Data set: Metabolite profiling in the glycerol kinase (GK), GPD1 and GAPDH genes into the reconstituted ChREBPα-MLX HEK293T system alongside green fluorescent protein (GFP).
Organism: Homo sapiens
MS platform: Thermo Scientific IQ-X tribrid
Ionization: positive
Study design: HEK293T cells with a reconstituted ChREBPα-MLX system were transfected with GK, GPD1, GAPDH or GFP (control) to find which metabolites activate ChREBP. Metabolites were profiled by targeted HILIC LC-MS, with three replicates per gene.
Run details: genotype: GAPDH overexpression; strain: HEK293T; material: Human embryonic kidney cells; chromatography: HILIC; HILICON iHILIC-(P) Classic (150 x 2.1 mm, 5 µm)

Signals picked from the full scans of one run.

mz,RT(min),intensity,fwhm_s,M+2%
79.229,5.84,5.0e4,8,-
450.049,5.84,5.0e4,14,-
88.022,5.84,4.8e4,15,-
79.007,5.84,4.7e4,8,-
115.123,5.84,4.5e4,12,-
125.107,5.84,4.1e4,6,-
145.097,5.84,4.1e4,15,-
269.108,5.84,4.1e4,9,-
79.231,5.84,4.1e4,8,-
96.044,5.84,4.0e4,38,-
230.140,5.84,3.9e4,22,-
145.986,5.84,3.9e4,14,-
245.161,5.84,3.8e4,8,-
79.451,5.84,3.7e4,12,-
821.072,5.84,3.5e4,9,-
239.149,5.84,3.4e4,22,-
257.150,5.84,3.4e4,37,-
79.009,5.84,3.3e4,12,-
279.159,5.84,3.3e4,14,-
155.011,5.87,5.2e5,11,-
158.118,5.87,4.4e5,15,-
239.139,5.87,2.8e5,23,-
367.151,5.87,2.1e5,11,-
112.896,5.87,2.0e5,20,-
205.119,5.87,1.4e5,14,-
218.049,5.87,1.3e5,12,-
180.087,5.87,1.2e5,12,-
100.022,5.87,1.2e5,9,-
167.070,5.87,9.1e4,9,-
270.134,5.87,7.4e4,9,-
81.034,5.87,7.2e4,5,-
114.893,5.87,6.8e4,20,-
296.065,5.87,6.7e4,6,-
195.047,5.87,5.9e4,11,-
172.037,5.87,5.8e4,9,-
365.208,5.87,5.3e4,9,-
164.038,5.87,5.2e4,11,-
388.155,5.87,4.7e4,11,-
130.032,5.87,4.6e4,6,-
330.157,5.87,4.5e4,6,-
226.108,5.87,4.5e4,26,-
165.065,5.87,4.3e4,11,-
178.034,5.87,4.1e4,6,-
240.160,5.87,3.9e4,8,-
174.076,5.87,3.5e4,25,-
193.134,5.87,3.4e4,31,-
191.032,5.90,1.9e5,5,-
232.004,5.90,1.8e5,8,-
209.069,5.90,1.1e5,11,-
216.030,5.92,1.2e5,8,-
172.133,5.92,9.6e4,9,-
358.198,5.92,6.6e4,14,-
458.154,5.92,5.5e4,17,-
182.068,5.92,4.1e4,9,-
144.102,5.95,6.7e5,8,-
239.106,5.95,5.7e5,8,-
420.199,5.95,4.1e5,15,-
276.119,5.95,4.0e5,8,-
219.098,5.95,2.8e5,8,-
235.093,5.95,2.6e5,6,-
184.074,5.95,2.5e5,26,-
257.125,5.95,1.7e5,8,-
234.078,5.95,1.7e5,9,-
230.104,5.95,1.3e5,21,-
232.155,5.95,1.3e5,12,-
294.119,5.95,1.2e5,6,-
366.167,5.95,9.0e4,6,-
352.093,5.95,9.0e4,15,-
170.081,5.95,7.5e4,8,-
250.082,5.95,7.3e4,8,-
301.151,5.95,7.0e4,8,-
332.182,5.95,6.4e4,8,-
356.219,5.95,6.4e4,8,-
273.049,5.95,6.4e4,6,-
357.178,5.95,5.6e4,6,-
100.076,5.95,5.5e4,15,-
133.080,5.95,5.5e4,40,-
188.176,5.95,4.6e4,9,-
348.071,5.95,4.4e4,14,-
324.167,5.95,4.1e4,8,-
213.094,5.95,4.1e4,8,-
262.051,5.95,4.0e4,6,-
602.339,5.95,3.6e4,14,-
237.087,5.95,3.4e4,8,-
163.054,5.97,6.1e5,8,-
277.086,5.97,4.5e5,6,-
190.108,5.97,2.7e5,9,-
147.077,5.97,1.9e5,14,-
199.072,5.97,1.9e5,9,-
272.090,5.97,1.9e5,6,-
84.081,5.97,1.7e5,9,-
158.045,5.97,1.7e5,6,-
196.064,5.97,1.5e5,6,-
106.050,5.97,1.5e5,9,-
80.050,5.97,9.4e4,8,-
162.112,5.97,9.2e4,6,-
406.183,5.97,8.6e4,14,-
340.162,5.97,7.7e4,8,-
214.949,5.97,5.5e4,6,-
157.170,5.97,5.4e4,11,-
288.067,5.97,5.0e4,8,-
117.749,5.97,4.5e4,8,-
315.167,5.97,3.9e4,6,-
175.072,6.00,2.4e5,6,-
118.094,6.00,1.2e5,8,-
73.078,6.00,8.4e4,6,-
177.087,6.00,7.0e4,8,-
279.101,6.00,5.4e4,8,-
96.081,6.00,4.6e4,8,-
160.133,6.02,9.2e4,8,-
203.139,6.05,3.3e5,8,-
155.082,6.05,6.3e4,11,-
160.097,6.07,5.2e5,5,-
601.334,6.07,4.7e5,5,-
154.027,6.15,5.7e5,13,-
284.099,6.15,4.9e5,7,-
266.056,6.15,4.7e5,13,-
138.053,6.15,4.4e5,12,-
71.062,6.15,4.3e5,12,-
238.075,6.15,3.6e5,13,-
182.048,6.15,2.6e5,13,-
268.104,6.17,6.8e5,9,-
327.159,6.22,6.1e5,4,-
208.048,6.22,2.7e5,4,-
420.198,6.22,1.6e5,6,-
278.124,6.22,1.5e5,6,-
662.061,6.22,1.4e5,4,-
152.057,6.22,1.3e5,4,-
116.146,6.22,1.2e5,4,-
116.095,6.22,9.5e4,4,-
371.316,6.22,9.0e4,13,-
203.139,6.24,5.9e5,12,-
218.114,6.24,5.4e5,6,-
146.093,6.24,4.4e5,6,-
499.058,6.24,4.4e5,6,-
144.102,6.24,3.8e5,12,-
166.073,6.24,3.8e5,6,-
143.082,6.24,3.2e5,7,-
497.061,6.24,3.1e5,6,-
194.085,6.24,3.0e5,6,-
104.107,6.24,2.3e5,13,-
261.145,6.24,2.2e5,7,-
247.129,6.24,2.0e5,7,-
194.118,6.24,1.9e5,6,-
362.102,6.24,1.8e5,6,-
230.104,6.24,1.8e5,6,-
112.896,6.24,1.6e5,7,-
130.159,6.24,1.6e5,6,-
391.055,6.24,1.6e5,13,-
142.086,6.24,1.5e5,13,-
240.109,6.24,1.3e5,6,-
241.155,6.24,1.2e5,12,-
98.060,6.24,8.1e4,6,-
113.035,6.24,7.6e4,6,-
96.922,6.24,7.6e4,10,-
269.108,6.24,7.5e4,6,-
97.028,6.27,5.2e5,6,-
146.081,6.27,5.2e5,12,-
206.103,6.27,3.8e5,6,-
99.044,6.27,3.4e5,6,-
204.087,6.27,3.0e5,9,-
168.066,6.27,2.4e5,10,-
279.081,6.27,1.1e5,9,-
105.090,6.29,3.4e4,14,-
239.107,6.31,1.8e5,5,-
133.032,6.31,1.1e5,11,-
218.139,6.31,1.0e5,5,-
205.097,6.31,1.0e5,9,-
219.098,6.31,9.4e4,8,-
148.043,6.31,6.5e4,9,-
158.118,6.31,6.0e4,11,-
132.077,6.31,5.3e4,8,-
275.124,6.31,4.8e4,9,-
95.060,6.31,4.8e4,17,-
870.082,6.31,4.7e4,12,-
228.087,6.31,4.4e4,6,-
104.053,6.31,4.1e4,12,-
170.082,6.31,4.1e4,14,-
145.061,6.31,4.1e4,12,-
207.124,6.31,4.0e4,12,-
145.097,6.31,3.9e4,12,-
87.100,6.31,3.8e4,12,-
131.053,6.31,3.7e4,12,-
152.071,6.34,5.5e5,8,-
259.075,6.34,2.0e5,9,-
273.109,6.34,3.7e4,9,-
278.124,6.37,6.9e5,8,-
338.051,6.37,6.9e5,9,-
340.048,6.37,6.3e5,9,-
607.062,6.37,6.3e5,6,-
660.064,6.37,6.2e5,6,-
285.048,6.37,5.8e5,6,-
605.064,6.37,5.8e5,6,-
446.055,6.37,5.6e5,6,-
501.055,6.37,5.6e5,6,-
552.061,6.37,5.5e5,6,-
128.071,6.37,5.3e5,27,-
220.118,6.37,5.2e5,34,-
497.061,6.37,4.9e5,6,-
658.068,6.37,4.8e5,6,-
707.077,6.37,4.6e5,6,-
554.058,6.37,4.5e5,6,42
444.058,6.37,4.4e5,6,-
609.059,6.37,4.1e5,6,-
662.062,6.37,3.9e5,6,-
603.067,6.37,3.8e5,6,-
721.056,6.37,3.7e5,6,-
553.060,6.37,3.6e5,6,-
287.045,6.37,3.6e5,6,-
448.052,6.37,3.6e5,6,-
147.077,6.37,3.5e5,11,-
133.061,6.37,3.4e5,6,-
656.071,6.37,3.0e5,6,-
503.052,6.37,3.0e5,6,-
181.038,6.37,3.0e5,6,-
550.064,6.37,2.8e5,6,-
551.063,6.37,2.7e5,6,-
88.064,6.37,2.6e5,6,-
873.076,6.37,2.5e5,6,87
81.045,6.37,2.5e5,17,-
664.059,6.37,2.5e5,8,-
283.050,6.37,2.5e5,6,-
230.114,6.37,2.5e5,6,-
419.553,6.37,2.4e5,12,-
342.045,6.37,2.3e5,11,-
120.081,6.37,2.1e5,36,-
495.064,6.37,2.0e5,6,-
121.966,6.37,2.0e5,12,-
182.191,6.37,2.0e5,18,-
872.078,6.37,2.0e5,6,-
393.051,6.37,1.9e5,12,-
115.050,6.37,1.7e5,6,-
239.139,6.37,1.7e5,11,-
306.077,6.37,1.7e5,6,-
172.097,6.37,1.6e5,9,-
260.113,6.37,1.5e5,8,-
232.044,6.37,1.5e5,6,-
133.105,6.37,1.5e5,18,-
185.165,6.37,1.5e5,6,-
442.061,6.37,1.3e5,6,-
141.066,6.37,1.3e5,18,-
146.027,6.37,1.3e5,15,-
450.049,6.37,1.2e5,6,-
153.066,6.37,1.2e5,6,-
134.081,6.37,1.1e5,6,-
158.093,6.37,1.1e5,6,-
158.154,6.37,1.1e5,14,-
289.042,6.37,1.0e5,6,-
79.007,6.37,1.0e5,6,-
395.049,6.37,1.0e5,6,-
821.071,6.37,1.0e5,12,-
247.075,6.37,1.0e5,8,-
90.061,6.37,9.9e4,8,-
230.047,6.37,9.7e4,9,-
735.995,6.37,9.5e4,11,-
167.090,6.37,9.1e4,18,-
88.076,6.37,8.7e4,13,-
79.451,6.37,8.6e4,6,-
417.272,6.37,8.2e4,5,-
304.151,6.37,8.0e4,5,-
79.009,6.37,7.3e4,8,-
79.231,6.37,7.1e4,6,-
306.264,6.37,7.0e4,6,-
202.181,6.37,7.0e4,6,-
293.081,6.37,7.0e4,8,-
115.123,6.37,6.9e4,8,-
187.127,6.37,6.9e4,14,-
723.053,6.37,6.9e4,9,-
147.113,6.37,6.8e4,9,-
189.124,6.37,6.8e4,9,-
111.055,6.37,6.7e4,6,-
79.673,6.37,6.7e4,6,-
313.546,6.37,6.6e4,8,-
123.964,6.37,6.6e4,39,-
88.039,6.37,6.5e4,12,-
737.992,6.37,6.4e4,6,-
122.027,6.37,6.4e4,6,-
79.674,6.37,6.2e4,12,-
79.453,6.37,6.2e4,6,-
365.551,6.37,6.2e4,8,-
982.077,6.37,6.2e4,5,-
234.042,6.37,6.1e4,9,-
247.167,6.37,6.0e4,11,-
103.131,6.37,6.0e4,6,-
312.547,6.37,6.0e4,8,-
823.069,6.37,5.9e4,5,-
158.081,6.37,5.8e4,14,-
195.123,6.37,5.8e4,9,-
819.074,6.37,5.7e4,8,-
145.986,6.37,5.6e4,11,-
212.165,6.37,5.4e4,8,-
155.082,6.37,5.4e4,9,-
558.051,6.37,5.4e4,9,-
245.125,6.37,5.2e4,9,-
261.091,6.37,5.0e4,8,-
166.098,6.37,4.9e4,9,-
97.076,6.37,4.9e4,9,-
364.553,6.37,4.8e4,11,-
232.155,6.37,4.8e4,9,-
138.055,6.37,4.7e4,8,-
718.025,6.37,4.7e4,9,-
310.202,6.37,4.7e4,8,-
176.038,6.37,4.6e4,14,-
71.037,6.37,4.5e4,14,-
169.097,6.37,4.5e4,8,-
181.061,6.37,4.5e4,14,-
194.070,6.37,4.3e4,11,-
181.999,6.37,4.3e4,6,-
199.108,6.37,3.9e4,5,-
156.077,6.37,3.9e4,12,-
118.089,6.37,3.6e4,12,-
124.040,6.37,3.5e4,14,-
120.102,6.37,3.5e4,9,-
160.043,6.37,3.5e4,12,-
174.076,6.39,4.7e4,9,-
133.079,6.39,3.5e4,14,-
98.071,6.42,3.3e5,9,-
154.981,6.42,3.7e4,12,-
203.103,6.45,2.9e5,11,-
229.155,6.45,2.9e5,11,-
786.166,6.45,2.5e5,6,-
244.130,6.45,1.5e5,8,-
290.117,6.45,1.3e5,14,-
157.025,6.45,1.1e5,6,-
274.093,6.45,6.3e4,6,-
153.041,6.45,5.1e4,6,-
285.084,6.45,3.9e4,6,-
378.098,6.45,3.6e4,6,-
339.049,6.45,3.5e4,12,-
202.083,6.47,6.4e4,6,-
155.011,6.47,5.1e4,6,-
265.085,6.52,3.7e5,7,-
497.061,6.52,3.6e5,6,-
144.066,6.52,3.0e5,15,-
204.087,6.52,3.0e5,8,-
85.029,6.52,2.9e5,9,-
84.081,6.52,1.9e5,9,-
103.956,6.52,1.7e5,8,-
115.070,6.52,1.3e5,26,-
192.087,6.55,6.5e5,6,-
269.040,6.55,4.8e5,6,-
254.070,6.55,4.4e5,6,-
102.091,6.55,4.4e5,7,-
173.021,6.55,4.0e5,6,-
83.060,6.55,3.7e5,24,-
204.098,6.55,3.6e5,6,-
410.177,6.55,2.5e5,6,-
161.570,6.55,2.5e5,7,-
91.054,6.55,2.2e5,6,-
295.096,6.55,2.1e5,7,-
126.091,6.55,2.0e5,6,-
162.658,6.55,2.0e5,7,-
117.066,6.55,1.4e5,10,-
98.984,6.55,1.3e5,9,-
220.064,6.57,6.5e5,9,-
161.092,6.57,5.8e5,9,-
233.059,6.57,5.0e5,13,-
279.119,6.57,4.9e5,9,-
418.069,6.57,4.0e5,6,-
245.114,6.57,3.5e5,10,-
230.114,6.57,3.3e5,6,-
176.092,6.57,3.3e5,9,-
267.047,6.57,2.7e5,7,-
183.078,6.57,2.2e5,7,-
234.109,6.57,1.2e5,7,-
374.156,6.57,7.7e4,13,-
221.042,6.60,6.9e5,6,-
250.051,6.60,4.9e5,9,-
233.113,6.60,3.0e5,10,-
403.231,6.60,1.0e5,9,-
373.151,6.60,9.7e4,10,-
264.108,6.62,6.4e5,7,-
219.098,6.62,4.0e5,7,-
201.016,6.62,3.4e5,6,-
275.070,6.62,2.5e5,6,-
250.082,6.62,1.8e5,4,-
306.265,6.62,7.0e4,20,-
186.076,6.62,4.8e4,18,-
320.075,6.65,5.7e5,7,-
134.081,6.65,5.7e5,10,-
224.113,6.65,3.3e5,6,-
293.081,6.65,1.3e5,7,-
251.070,6.65,1.2e5,6,-
146.132,6.65,9.4e4,7,-
246.097,6.65,8.2e4,7,-
196.074,6.67,2.4e5,6,-
234.098,6.67,1.8e5,7,-
330.059,6.67,1.7e5,6,-
101.060,6.67,1.3e5,7,-
101.017,6.67,1.1e5,6,-
150.113,6.67,9.8e4,8,-
229.064,6.67,9.8e4,6,-
472.241,6.67,8.9e4,9,-
145.097,6.67,8.2e4,9,-
332.096,6.70,6.0e5,6,-
211.144,6.70,3.9e5,8,-
147.115,6.70,3.8e5,7,-
447.173,6.70,2.7e5,6,-
87.279,6.70,2.1e5,6,-
284.074,6.70,1.9e5,13,-
